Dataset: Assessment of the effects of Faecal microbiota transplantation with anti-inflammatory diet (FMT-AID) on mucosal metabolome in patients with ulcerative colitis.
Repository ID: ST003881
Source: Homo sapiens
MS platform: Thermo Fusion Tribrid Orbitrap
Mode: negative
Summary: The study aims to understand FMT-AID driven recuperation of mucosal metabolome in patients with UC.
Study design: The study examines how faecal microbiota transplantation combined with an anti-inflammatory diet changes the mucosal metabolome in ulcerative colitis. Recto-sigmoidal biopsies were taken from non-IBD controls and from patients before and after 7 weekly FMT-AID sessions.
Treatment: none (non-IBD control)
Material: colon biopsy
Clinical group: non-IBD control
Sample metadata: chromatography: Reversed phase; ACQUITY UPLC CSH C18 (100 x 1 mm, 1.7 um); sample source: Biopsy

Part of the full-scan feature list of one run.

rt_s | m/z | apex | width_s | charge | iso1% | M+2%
153 | 373.0202 | 2.0e4 | 14 | - | - | -
153 | 140.0352 | 1.8e4 | 67 | - | - | -
153 | 342.9875 | 1.5e4 | 25 | - | - | -
153 | 304.1153 | 1.2e4 | 20 | - | - | -
153 | 455.9723 | 1.2e4 | 27 | - | - | -
153 | 361.9977 | 1.1e4 | 32 | - | - | -
153 | 377.9560 | 1.1e4 | 9 | - | - | -
153 | 72.2667 | 1.1e4 | 18 | - | - | -
155 | 473.0740 | 8.8e4 | 16 | 1 | 14 | -
155 | 387.9849 | 7.6e4 | 18 | 1 | 10 | -
155 | 379.0373 | 7.6e4 | 16 | 1 | 15 | -
155 | 331.0785 | 4.6e4 | 20 | 1 | 15 | -
155 | 243.0550 | 3.8e4 | 14 | - | - | -
155 | 110.0246 | 3.5e4 | 27 | - | - | -
155 | 289.0802 | 1.6e4 | 20 | - | - | -
155 | 541.0613 | 1.5e4 | 14 | - | - | -
155 | 243.0719 | 1.2e4 | 16 | - | - | -
155 | 554.1235 | 1.2e4 | 20 | - | - | -
155 | 540.0437 | 9.8e3 | 7 | - | - | -
155 | 306.0475 | 9.6e3 | 18 | - | - | -
155 | 437.9673 | 8.9e3 | 9 | - | - | -
155 | 409.0269 | 8.9e3 | 16 | - | - | -
157 | 406.1045 | 7.6e4 | 27 | - | - | -
157 | 90.9942 | 2.7e4 | 21 | - | - | -
157 | 363.1073 | 2.6e4 | 25 | - | - | -
157 | 289.1238 | 2.0e4 | 9 | - | - | -
157 | 243.1054 | 1.8e4 | 9 | - | - | -
157 | 243.0216 | 1.5e4 | 11 | - | - | -
159 | 275.0100 | 1.0e5 | 44 | - | - | -
159 | 173.5380 | 3.5e4 | 14 | - | - | -
159 | 284.0257 | 2.7e4 | 44 | - | - | -
159 | 260.0453 | 2.2e4 | 35 | - | - | -
159 | 474.0918 | 2.0e4 | 23 | - | - | -
159 | 231.0200 | 2.0e4 | 27 | - | - | -
159 | 89.0335 | 1.9e4 | 12 | - | - | -
159 | 243.0565 | 1.7e4 | 14 | - | - | -
159 | 328.0328 | 1.3e4 | 23 | - | - | -
159 | 198.0748 | 1.1e4 | 21 | - | - | -
159 | 177.0210 | 9.8e3 | 57 | - | - | -
160 | 321.0154 | 7.2e4 | 44 | 1 | 11 | -
